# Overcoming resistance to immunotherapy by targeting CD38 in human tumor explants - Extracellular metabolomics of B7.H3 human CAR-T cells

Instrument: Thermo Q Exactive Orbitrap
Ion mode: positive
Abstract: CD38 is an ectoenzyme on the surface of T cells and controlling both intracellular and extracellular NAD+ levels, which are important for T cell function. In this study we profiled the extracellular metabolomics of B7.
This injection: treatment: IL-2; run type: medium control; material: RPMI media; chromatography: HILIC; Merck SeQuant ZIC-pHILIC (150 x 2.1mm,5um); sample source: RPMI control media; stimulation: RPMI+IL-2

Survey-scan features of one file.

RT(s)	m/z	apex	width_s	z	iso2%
534	95.060	1.4e6	17	-	-
534	81.045	1.3e6	15	-	-
534	82.053	1.3e6	14	-	-
534	121.063	9.3e5	10	-	-
534	389.057	8.9e5	18	-	-
534	104.117	7.2e5	8	-	-
534	236.998	6.5e5	7	-	-
535	446.160	2.7e6	10	-	-
535	93.045	1.5e6	11	-	-
535	263.146	1.1e6	10	-	-
535	138.066	1.1e6	14	-	-
535	179.037	9.8e5	13	-	-
535	184.074	9.3e5	11	-	-
535	194.033	7.4e5	7	-	-
535	204.098	6.1e5	9	-	-
535	72.056	5.8e5	11	-	-
535	91.736	5.7e5	14	-	-
535	289.041	5.0e5	14	-	-
536	233.077	1.6e6	17	-	-
536	120.081	1.3e6	30	-	-
536	115.050	9.8e5	11	-	-
536	156.057	8.7e5	13	-	-
536	258.124	8.7e5	6	-	-
536	259.107	6.9e5	6	-	-
536	110.041	3.8e5	13	-	-
537	190.119	9.9e5	10	-	-
537	266.109	8.3e5	14	-	-
537	280.092	8.0e5	14	-	-
537	117.075	7.9e5	13	-	-
537	336.087	6.4e5	13	-	-
537	135.096	5.4e5	7	-	-
538	320.115	2.6e6	10	-	-
538	202.108	1.9e6	15	-	-
538	319.118	6.6e5	7	-	-
538	118.066	5.8e5	7	-	-
538	218.046	5.4e5	6	-	-
538	219.098	4.6e5	10	-	-
540	196.097	2.2e6	11	-	-
540	156.087	1.7e6	16	-	-
541	500.178	2.8e6	9	-	-
541	174.076	2.2e6	15	-	-
541	499.182	9.7e5	7	-	-
541	185.092	6.5e5	14	-	-
541	256.129	5.0e5	15	-	-
542	294.118	3.1e6	5	-	-
542	282.118	3.1e6	6	-	-
542	182.081	2.1e6	5	-	-
542	130.063	8.0e5	8	-	-
542	300.119	8.0e5	6	-	-
542	186.076	7.5e5	26	-	-
542	202.082	5.4e5	7	-	-
542	168.066	4.5e5	10	-	-
542	117.076	3.8e5	8	-	-
543	273.108	3.0e6	11	1	-
543	238.119	1.4e6	16	-	-
543	371.135	1.1e6	8	-	-
543	136.076	1.1e6	7	-	-
543	458.168	1.0e6	8	-	-
543	264.108	8.8e5	6	-	-
543	276.108	5.1e5	9	-	-
543	419.080	5.1e5	11	-	-
543	280.043	4.8e5	10	-	-
543	254.113	3.3e5	10	-	-
543	70.065	3.2e5	10	-	-
543	241.130	3.1e5	9	-	-
544	377.086	2.9e6	9	1	-
544	296.098	1.9e6	10	-	-
544	184.108	9.1e5	13	-	-
544	230.096	8.5e5	14	-	-
544	97.029	7.9e5	32	-	-
544	225.087	6.1e5	9	-	-
544	281.030	5.6e5	8	-	-
544	595.125	5.6e5	6	-	-
544	109.029	5.4e5	17	-	-
544	131.070	4.9e5	9	-	-
544	265.057	4.4e5	9	-	-
544	200.092	4.4e5	10	-	-
544	232.118	3.4e5	10	-	-
544	457.171	3.4e5	6	-	-
544	239.017	3.3e5	9	-	-
544	189.037	2.9e5	7	-	-
545	229.129	2.7e6	9	-	-
545	145.050	2.4e6	16	-	-
545	188.067	1.2e6	7	-	-
545	335.013	7.1e5	10	-	-
545	376.090	7.0e5	8	-	-
545	280.102	5.5e5	7	-	-
545	172.097	4.8e5	13	-	-
545	566.210	4.4e5	9	-	-
545	482.135	4.1e5	10	-	-
545	369.088	4.0e5	7	-	-
545	278.124	4.0e5	11	-	-
545	124.039	3.4e5	7	-	-
546	759.215	2.7e6	9	1	-
546	85.028	2.1e6	17	-	-
546	127.039	1.9e6	16	-	-
546	406.080	1.8e6	13	-	-
546	148.043	1.6e6	10	-	-
546	758.218	1.5e6	9	-	-
546	163.060	1.3e6	22	-	-
546	237.108	7.7e5	8	-	-
546	382.151	7.2e5	14	-	-
546	548.200	7.2e5	7	-	-
546	221.063	7.0e5	8	-	-
546	675.138	6.8e5	6	-	-
546	404.157	6.4e5	11	-	-
546	196.107	5.3e5	8	-	-
546	555.223	5.0e5	9	-	-
546	150.058	4.6e5	9	-	-
546	184.046	4.4e5	8	-	-
546	140.071	4.3e5	8	-	-
546	400.171	3.5e5	6	-	-
546	119.045	3.5e5	7	-	-
548	234.077	3.1e6	10	1	-
548	323.095	2.3e6	9	-	-
548	244.079	2.1e6	8	-	-
548	495.076	1.5e6	8	-	-
548	306.030	1.5e6	7	-	-
548	368.136	1.0e6	11	-	-
548	383.116	9.8e5	10	-	-
548	284.080	8.3e5	9	-	-
548	571.166	7.8e5	9	-	-
548	242.284	6.8e5	26	-	-
548	165.051	6.3e5	14	-	-
548	323.000	6.2e5	9	-	-
548	494.080	5.7e5	8	-	-
548	449.060	5.1e5	6	-	-
548	188.092	5.0e5	14	-	-
548	263.075	4.8e5	10	-	-
548	82.053	4.7e5	6	-	-
548	250.051	4.4e5	17	-	-
548	166.071	4.1e5	6	-	-
548	166.053	4.0e5	8	-	-
548	208.082	3.7e5	7	-	-
548	409.112	3.6e5	8	-	-
548	277.103	3.6e5	10	-	-
548	189.087	3.5e5	5	-	-
548	198.076	3.3e5	9	-	-
548	268.103	3.2e5	9	-	-
548	172.116	3.1e5	7	-	-
549	302.071	3.2e6	10	-	-
549	114.091	2.4e6	19	-	-
549	579.152	1.5e6	17	-	-
549	238.092	1.3e6	7	-	-
549	301.074	9.8e5	13	-	-
549	389.167	7.2e5	10	-	-
549	469.080	7.1e5	8	-	-
549	220.108	6.9e5	16	-	-
549	367.150	6.6e5	13	-	-
549	315.088	5.7e5	11	-	-
549	222.097	4.2e5	10	-	-
549	156.130	3.8e5	5	-	-
549	602.190	3.6e5	6	-	-
549	158.154	3.6e5	11	-	-
549	346.124	3.6e5	6	-	-
549	682.127	3.4e5	5	-	-
549	218.102	3.1e5	13	-	-
549	190.098	3.1e5	6	-	-
550	487.090	5.2e5	8	-	-
550	202.098	5.1e5	14	-	-
550	490.121	4.6e5	6	-	-
550	421.193	3.8e5	6	-	-
550	228.196	3.6e5	16	-	-
550	301.151	3.3e5	9	-	-
550	283.042	3.0e5	5	-	-
551	166.098	6.6e5	16	-	-
552	186.088	2.1e6	9	-	-
552	515.190	1.9e6	6	1	-
552	578.155	8.8e5	11	-	-
552	189.124	6.3e5	7	-	-
553	249.108	2.1e6	21	-	-
553	302.135	1.6e6	17	-	-
553	160.108	1.2e6	10	-	-
553	356.111	9.6e5	7	-	-
554	357.108	3.2e6	8	-	-
554	172.133	8.8e5	19	-	-
554	286.151	5.8e5	10	-	-
556	191.041	2.4e6	13	-	-
556	130.091	2.3e6	11	-	-
556	315.115	1.2e6	10	-	-
556	211.108	8.3e5	38	-	-
556	461.184	7.0e5	7	-	-
556	337.109	5.8e5	11	-	-
556	359.091	5.2e5	10	-	-
557	331.111	1.0e6	14	-	-
557	157.097	9.3e5	18	-	-
557	315.128	7.7e5	13	-	-
557	481.195	5.9e5	8	-	-
557	85.052	5.8e5	8	-	-
559	285.156	3.9e5	9	-	-
560	293.145	1.3e6	15	-	-
560	230.114	1.1e6	10	-	-
560	127.087	4.0e5	14	-	-
561	140.071	1.7e6	17	-	-
561	358.164	1.5e6	13	-	-
561	149.083	1.4e6	15	-	-
561	112.039	1.1e6	19	-	-
561	103.087	7.8e5	18	-	-
561	212.100	7.1e5	9	-	-
561	82.065	6.4e5	9	-	-
